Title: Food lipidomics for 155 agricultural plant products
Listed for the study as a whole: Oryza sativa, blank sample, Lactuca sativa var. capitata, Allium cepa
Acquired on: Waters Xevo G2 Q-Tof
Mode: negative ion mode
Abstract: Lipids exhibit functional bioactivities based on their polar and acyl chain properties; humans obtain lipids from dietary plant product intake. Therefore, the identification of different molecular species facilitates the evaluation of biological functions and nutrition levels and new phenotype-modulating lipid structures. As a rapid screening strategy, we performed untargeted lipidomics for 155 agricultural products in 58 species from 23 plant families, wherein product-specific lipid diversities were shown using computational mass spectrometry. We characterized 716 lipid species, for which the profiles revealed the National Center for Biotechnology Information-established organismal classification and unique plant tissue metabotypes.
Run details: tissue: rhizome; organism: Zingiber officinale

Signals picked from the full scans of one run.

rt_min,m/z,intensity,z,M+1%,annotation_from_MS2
3.22,349.238,2.3e3,-,-,
3.22,690.474,9.5e2,-,-,
3.22,691.472,8.7e2,-,-,
3.23,317.212,9.0e3,1,19,
3.23,667.455,2.1e3,-,-,
3.24,395.241,8.8e2,-,-,
3.24,456.347,9.9e2,-,-,
3.24,633.431,9.3e2,-,-,
3.26,607.420,8.3e3,1,39,
3.26,695.469,1.3e3,-,-,
3.29,609.393,1.8e3,-,-,
3.31,619.421,7.0e3,1,45,
3.32,736.489,1.8e3,-,-,
3.34,283.264,5.7e3,1,19,
3.34,176.844,1.4e3,-,-,
3.35,178.842,1.6e3,-,-,
3.35,383.191,9.6e2,-,-,
3.36,180.840,9.9e2,-,-,
3.38,613.406,2.8e3,1,39,
3.39,621.436,4.0e4,1,43,
3.39,612.410,2.4e3,-,-,
3.39,839.506,1.1e3,-,-,
3.41,635.448,1.0e3,-,-,
3.42,855.505,1.8e3,1,53,
3.43,805.488,1.4e3,1,58,
3.48,738.507,1.6e4,1,53,C41H74NO8P [M-H]-
3.49,178.840,1.4e3,-,-,
3.50,303.234,2.2e3,-,-,
3.50,998.562,1.0e3,1,79,
3.52,981.575,1.4e4,1,59,
3.52,815.497,4.8e3,-,-,
3.52,646.448,2.4e3,-,-,
3.52,935.566,1.9e3,-,-,
3.52,971.555,1.3e3,1,80,
3.55,831.501,3.4e4,1,47,PI 34:3; C43H77O13P [M-H]-
3.55,841.517,1.3e3,1,50,
3.56,931.425,9.6e2,1,64,
3.57,819.503,1.0e3,1,51,
3.59,857.518,7.2e3,1,51,
3.60,661.472,9.5e2,-,-,
3.61,807.505,1.8e3,-,-,
3.61,822.526,1.7e3,1,61,
3.63,808.502,1.1e3,-,-,
3.64,743.486,7.1e3,1,42,PG 34:3; C40H73O10P [M-H]-
3.64,178.843,1.3e3,-,-,
3.66,769.499,9.8e2,1,37,
3.67,707.465,6.1e3,1,42,C40H68O8P-
3.67,740.521,3.0e3,1,56,
3.67,817.514,6.4e3,1,47,
3.71,837.536,8.8e2,-,-,
3.72,833.518,1.1e5,1,47,PI 34:2; C43H79O13P [M-H]-
3.72,983.593,4.9e3,1,52,
3.72,933.449,2.7e3,1,50,
3.73,931.483,2.1e3,-,-,
3.74,843.524,1.1e3,-,-,
3.75,176.844,9.1e2,-,-,
3.77,836.522,4.7e3,1,43,
3.77,809.500,3.7e3,-,-,
3.77,859.535,1.9e3,1,52,
3.77,158.975,8.9e2,-,-,
3.79,819.525,5.1e4,1,52,
3.79,773.519,1.3e3,-,-,
3.79,933.498,1.1e3,-,-,
3.81,745.502,1.8e4,1,48,PG 34:2; C40H75O10P [M-H]-
3.81,824.544,1.6e4,1,45,PC 36:5; C44H78NO8P [M+HCOO]-
3.81,793.514,1.2e4,1,42,SQDG 32:0; C41H78O12S [M-H]-
3.81,758.508,3.8e3,-,-,
3.81,774.526,1.7e3,-,-,
3.81,810.514,9.7e2,-,-,
3.83,683.468,6.3e3,-,-,*OCC(COP(=O)(O)OC)O* with * = 2 chains; 34:3 in total; C38H69O8P [M-H]-
3.83,736.492,1.1e3,-,-,
3.87,959.595,2.5e4,1,58,
3.87,709.482,2.1e4,1,48,*OCC(COP(=O)(O)OC)O* with * = 2 chains; 36:4 in total; C40H71O8P [M-H]-
3.87,792.529,1.7e3,-,-,
3.88,976.583,1.9e3,-,-,
3.88,949.565,1.3e3,-,-,
3.90,985.612,1.8e4,1,49,
3.90,1002.605,1.2e3,-,-,
3.93,835.536,2.7e4,-,-,PI 34:1; C43H81O13P [M-H]-
3.93,837.541,4.0e3,-,-,
3.95,800.549,1.7e4,1,51,PC 34:3; C42H78NO8P [M+HCOO]-
3.95,721.507,1.4e4,-,-,PG 32:0; C38H75O10P [M-H]-
4.00,826.564,6.1e4,1,50,
4.00,821.542,4.4e3,1,39,
4.00,766.539,2.8e3,-,-,
4.00,712.494,2.2e3,-,-,
4.02,685.484,3.7e4,1,39,*OCC(COP(=O)(O)OC)O* with * = 2 chains; 34:2 in total; C38H71O8P [M-H]-
4.02,767.536,9.4e3,1,47,
4.02,738.508,6.3e3,-,-,C41H74NO8P [M-H]-
4.02,747.519,5.5e3,1,35,
4.02,383.355,1.5e3,-,-,
4.04,861.557,2.1e3,1,40,
4.06,961.617,7.5e4,1,52,
4.06,915.608,8.6e3,1,54,
4.06,975.630,1.9e3,1,84,
4.09,711.502,3.1e3,-,-,
4.13,987.633,8.3e3,1,56,
4.13,741.576,6.4e3,-,-,
4.13,776.547,3.6e3,1,57,
4.19,802.563,7.5e4,1,48,
4.19,742.541,4.6e3,1,40,
4.19,1562.141,1.6e3,1,33,
4.20,714.510,2.4e4,1,45,PE 34:2; C39H74NO8P [M-H]-
4.20,1560.122,2.5e3,-,-,
4.20,816.579,1.3e3,-,-,
4.22,823.561,4.7e3,1,47,
4.22,1472.074,1.5e3,-,-,
4.23,937.609,3.7e3,1,53,
4.25,687.502,2.9e3,1,38,
4.25,812.588,1.2e3,1,43,
4.27,828.578,9.8e3,1,56,
4.27,769.548,2.1e3,1,71,
4.32,963.629,3.6e4,1,51,
4.32,953.600,7.4e3,1,62,
4.32,981.625,5.5e3,-,-,
4.32,917.623,4.2e3,1,53,
4.32,746.574,3.1e3,1,41,
4.32,749.534,3.0e3,-,-,
4.32,178.842,2.3e3,-,-,
4.32,180.839,1.1e3,-,-,
4.32,1031.623,9.8e2,-,-,
4.34,176.843,1.4e3,-,-,
4.34,791.555,1.0e3,-,-,
4.36,819.554,1.1e3,-,-,
4.38,695.466,3.4e3,1,36,
4.38,796.569,1.1e3,-,-,
4.39,789.529,2.3e3,1,61,
4.39,786.611,1.3e3,1,53,
4.39,795.564,1.2e3,-,-,
4.40,799.559,1.3e4,1,54,
4.40,816.560,3.6e3,1,77,
4.40,713.512,2.9e3,-,-,
4.40,672.468,2.1e3,-,-,
4.40,832.621,1.6e3,-,-,
4.40,822.583,1.0e3,-,-,
4.40,849.609,9.1e2,-,-,
4.44,979.611,1.5e3,1,46,
4.45,989.642,1.0e4,1,55,
4.45,943.641,1.5e3,1,67,
4.45,1006.632,1.1e3,1,66,
4.46,411.383,9.6e2,-,-,
4.48,748.584,2.5e3,1,41,
4.48,716.525,2.0e3,1,47,
4.48,825.570,3.1e3,-,-,
4.48,826.559,2.2e3,-,-,
4.49,804.577,1.6e4,1,51,
4.54,814.606,8.1e4,1,51,C45H84NO11-
4.54,768.600,3.4e4,1,47,C44H83NO9 [M-H]-
4.54,831.597,2.6e4,1,46,
4.54,928.585,1.0e4,1,64,
4.54,1538.208,4.4e3,-,-,
4.54,853.622,3.5e3,1,78,
4.54,852.632,2.8e3,-,-,
4.54,948.446,1.5e3,-,-,
4.54,856.619,1.1e3,-,-,
4.54,882.608,1.1e3,-,-,
4.54,857.615,1.1e3,-,-,
4.63,742.534,1.5e3,1,49,
4.63,830.588,1.3e4,-,-,PC 36:2; C44H84NO8P [M+HCOO]-
4.63,509.455,1.2e3,-,-,
4.64,820.559,8.9e2,1,53,
4.65,966.632,1.2e3,-,-,
4.67,801.570,6.9e3,1,76,
4.67,798.599,1.7e3,1,48,
4.68,581.523,4.9e3,1,39,
4.68,791.539,1.6e3,1,43,
4.68,818.564,1.6e3,-,-,
4.70,816.603,1.4e3,-,-,
4.70,762.598,1.4e3,-,-,
4.71,696.471,1.5e3,-,-,
4.72,991.650,2.5e3,1,60,
4.74,697.479,9.6e2,-,-,
4.75,828.608,2.5e3,1,70,
4.75,1012.695,1.5e3,-,-,
4.75,782.615,1.2e3,1,33,
4.76,774.598,8.6e3,1,58,
4.76,782.609,9.1e2,1,43,
4.78,1038.711,4.5e3,1,65,
4.80,673.472,1.1e3,-,-,
4.80,827.582,2.2e3,1,76,
4.80,1018.675,1.4e3,-,-,
4.80,853.620,9.7e2,-,-,
4.82,814.638,5.1e3,1,60,
4.82,861.643,4.1e3,1,32,
4.82,877.631,3.6e3,1,52,
4.82,912.599,9.5e2,1,64,
4.83,860.642,9.4e3,1,44,C47H90NO12-
4.83,850.612,4.7e3,-,-,
4.83,974.623,1.2e3,1,66,
4.84,697.473,1.1e3,1,28,
4.85,851.619,2.0e3,-,-,
4.85,831.596,9.1e2,-,-,
4.86,671.464,5.0e3,1,32,
4.86,100.933,8.8e2,-,-,
4.86,696.468,1.1e3,-,-,
4.88,1017.676,1.1e3,-,-,
4.89,776.616,1.3e4,1,55,
4.90,1554.233,9.7e2,1,75,
4.91,696.460,1.1e3,-,-,
4.95,788.615,1.5e3,1,59,
4.98,842.633,1.6e4,1,51,C47H88NO11-
4.98,1014.711,1.1e4,1,60,
4.98,796.628,5.2e3,1,66,
4.98,859.624,4.8e3,1,55,
4.98,832.606,4.3e3,1,63,
4.98,956.612,2.1e3,-,-,
5.01,994.685,1.5e3,1,69,
5.04,1021.709,4.1e3,-,-,
5.04,1040.709,1.8e3,-,-,
5.06,1020.702,6.0e3,-,-,
5.06,1022.709,1.8e3,-,-,
5.06,891.648,1.3e3,1,60,
5.06,828.655,2.0e3,1,42,
5.06,926.637,8.9e2,-,-,
5.06,874.662,3.4e3,-,-,
5.06,864.627,2.1e3,1,57,
5.07,864.637,2.4e3,1,49,
5.07,1018.690,1.7e3,1,82,
5.08,866.622,9.6e2,-,-,
5.08,537.492,9.6e2,-,-,
5.09,1041.702,1.7e3,-,-,
5.11,176.844,1.1e3,-,-,
5.11,1042.736,1.3e3,-,-,
5.12,790.631,3.3e3,1,57,
5.14,1043.737,1.1e3,-,-,
5.15,158.976,1.1e3,-,-,
5.16,609.557,5.3e3,1,44,
5.17,802.632,4.5e3,1,53,
5.18,856.607,1.1e3,-,-,
5.19,856.631,2.6e3,-,-,
5.19,858.639,9.1e2,-,-,
5.21,810.642,1.1e3,1,41,
5.23,996.704,1.6e4,1,69,
5.23,995.685,1.4e3,-,-,
5.26,994.691,2.7e3,-,-,
5.26,1056.758,1.9e3,1,64,
5.26,937.529,1.2e3,1,44,
5.28,888.676,3.1e4,1,59,C49H94NO12-
5.28,842.669,1.5e4,1,59,C48H92NO10-
5.28,905.669,1.0e4,1,50,
5.28,878.646,5.9e3,1,53,
5.28,1002.651,3.6e3,1,77,
5.28,940.633,1.6e3,1,78,
5.28,1067.743,1.3e3,1,35,
5.28,176.843,9.5e2,-,-,
5.28,926.702,9.4e2,-,-,
5.28,1022.527,9.2e2,1,50,
5.31,1020.702,8.0e3,1,68,
5.31,927.686,1.3e3,1,71,
5.35,804.644,3.5e3,-,-,
5.37,1290.886,1.2e3,1,94,
5.38,805.649,1.7e3,1,34,
5.38,1022.715,3.2e3,1,66,
5.38,871.621,9.3e2,-,-,
5.39,700.605,1.1e3,-,-,
5.44,887.659,5.8e3,1,48,
5.44,682.594,1.2e3,-,-,
5.46,870.665,2.3e4,1,57,
5.46,824.663,7.5e3,1,48,
5.46,860.639,4.3e3,1,54,
5.46,984.644,2.8e3,1,56,
5.46,922.629,1.5e3,1,44,
5.52,996.706,2.1e4,1,70,
5.52,902.691,4.4e3,1,65,
5.53,1042.747,3.9e3,1,65,
5.53,856.685,2.2e3,1,65,
5.53,1000.739,1.3e3,-,-,
5.54,892.662,1.3e3,-,-,
5.54,893.676,9.2e2,-,-,
5.55,871.632,1.3e3,-,-,
5.60,1022.729,1.4e3,-,-,
5.61,998.717,8.2e3,1,55,
5.64,684.614,2.8e3,1,49,
5.64,871.621,1.4e3,1,62,
5.64,1000.726,1.6e3,-,-,
5.64,158.976,9.6e2,-,-,
5.65,637.587,1.5e3,-,-,
5.65,885.691,1.3e3,-,-,
5.66,1056.760,9.1e2,-,-,
5.66,1024.724,9.4e2,1,102,
5.67,883.662,9.5e2,-,-,
5.67,1065.757,1.4e3,-,-,
5.67,1024.739,1.3e3,-,-,
5.68,901.670,1.4e3,-,-,
5.68,681.618,1.2e3,-,-,
5.68,881.648,4.4e3,1,75,
5.68,1004.706,1.8e3,-,-,
5.69,744.618,1.8e3,1,36,
5.69,874.648,1.5e3,1,66,
5.69,696.609,1.5e3,1,39,
5.69,1025.741,1.4e3,-,-,
5.69,1006.713,1.0e3,-,-,
5.69,680.621,2.8e3,-,-,
5.69,1065.775,1.5e3,1,45,
5.70,726.624,5.4e3,1,53,
5.70,840.601,2.4e3,1,63,
5.70,976.733,1.7e3,-,-,
5.70,1005.713,1.2e3,-,-,
5.71,884.672,5.6e3,1,68,
5.71,743.613,3.2e3,-,-,
5.71,681.625,1.4e3,1,24,
5.71,716.592,2.7e3,1,37,
5.71,1042.747,2.2e3,1,72,
5.71,717.594,1.0e3,-,-,
5.71,843.625,9.2e2,-,-,
5.71,1132.819,9.1e2,-,-,
5.72,178.843,1.9e3,-,-,
5.72,838.673,9.7e2,-,-,
5.72,176.843,1.4e3,-,-,
5.73,797.605,1.7e3,-,-,
5.76,916.707,1.8e4,1,60,C51H98NO12-
5.78,870.699,1.1e4,1,59,
5.78,933.698,7.6e3,1,52,
5.78,906.676,6.0e3,1,62,
5.78,1030.684,3.1e3,1,77,
5.78,955.720,1.3e3,1,77,
5.79,1073.734,3.4e3,1,72,
5.79,968.671,1.5e3,1,43,
5.83,869.648,3.3e3,-,-,
5.84,1064.751,1.8e3,-,-,
5.85,1041.763,1.5e3,-,-,
5.86,1064.766,1.8e3,1,89,
5.86,158.976,9.4e2,-,-,
5.86,881.652,1.1e3,-,-,
5.87,745.633,2.9e3,-,-,
5.88,1040.766,4.4e3,-,-,
5.88,698.629,2.4e3,1,49,
5.88,682.635,2.4e3,-,-,
5.88,718.612,2.1e3,1,55,
5.88,728.639,5.0e3,1,38,
5.88,842.619,2.4e3,1,69,
5.89,857.649,1.3e3,1,64,
5.89,683.640,1.1e3,-,-,
5.90,1041.769,3.1e3,1,45,
5.90,824.616,8.8e2,-,-,
5.90,980.712,4.8e3,1,71,
5.90,100.934,1.0e3,-,-,
5.91,746.635,2.0e3,-,-,
5.91,176.844,1.1e3,-,-,
5.91,950.658,9.8e2,-,-,
5.91,824.606,1.5e3,-,-,
5.91,1012.677,8.9e2,1,83,
5.92,710.629,7.0e3,1,58,
5.92,852.691,3.6e3,1,25,
5.92,888.672,3.6e3,1,39,
5.92,740.641,9.3e2,-,-,
5.92,700.603,9.2e2,-,-,
5.95,898.694,1.0e4,1,61,
5.95,915.687,3.1e3,1,53,
5.95,853.692,1.8e3,-,-,
5.95,741.628,9.2e2,-,-,
5.97,883.664,2.7e4,1,62,
5.97,1027.749,1.5e3,1,79,
5.98,875.633,1.1e3,-,-,
6.00,874.630,1.1e3,-,-,
6.00,930.710,8.8e2,1,57,
6.03,977.738,9.6e2,-,-,
6.04,845.648,4.4e3,-,-,
6.06,846.650,2.9e3,1,49,
6.06,1087.750,9.7e2,-,-,
6.06,1042.769,1.7e3,-,-,
6.06,898.650,1.1e3,-,-,
6.07,1040.764,4.7e3,1,78,
6.07,178.842,1.4e3,-,-,
6.08,857.646,1.8e3,1,79,
6.10,826.625,3.8e3,1,69,
6.10,695.464,1.2e3,1,57,
6.11,729.635,5.9e3,1,52,
6.11,702.616,3.6e3,1,39,
6.11,871.650,1.5e3,-,-,
6.11,751.670,9.7e2,-,-,
6.12,158.976,9.9e2,-,-,
6.13,712.644,1.9e4,1,48,C43H86NO6-
6.13,666.638,2.9e3,1,48,
6.13,742.653,9.4e2,-,-,
6.15,1003.739,4.7e3,1,56,
6.15,850.638,1.1e3,-,-,
6.19,859.665,2.8e4,1,63,
6.19,1003.745,3.1e3,1,85,
6.19,724.647,2.0e3,1,47,
6.19,708.652,1.2e3,1,42,
6.21,1029.760,1.4e4,1,61,
6.21,849.635,1.6e3,-,-,
6.21,754.657,1.4e3,1,57,
6.22,876.667,1.1e3,-,-,
6.23,876.653,1.0e3,-,-,
6.25,672.475,1.1e3,-,-,
6.28,1101.767,3.1e3,1,83,
6.29,885.683,9.6e3,1,52,
6.29,875.656,1.2e3,-,-,
6.33,176.843,1.1e3,-,-,
6.33,914.686,9.1e2,-,-,
6.35,870.649,1.0e3,-,-,
6.35,1170.832,1.5e3,1,40,
6.35,773.665,1.1e3,1,57,
6.35,672.465,1.0e3,-,-,
6.35,743.651,2.0e3,1,39,
6.36,726.662,3.9e3,1,60,
6.36,716.632,8.8e2,1,58,
6.36,756.669,2.0e3,1,32,
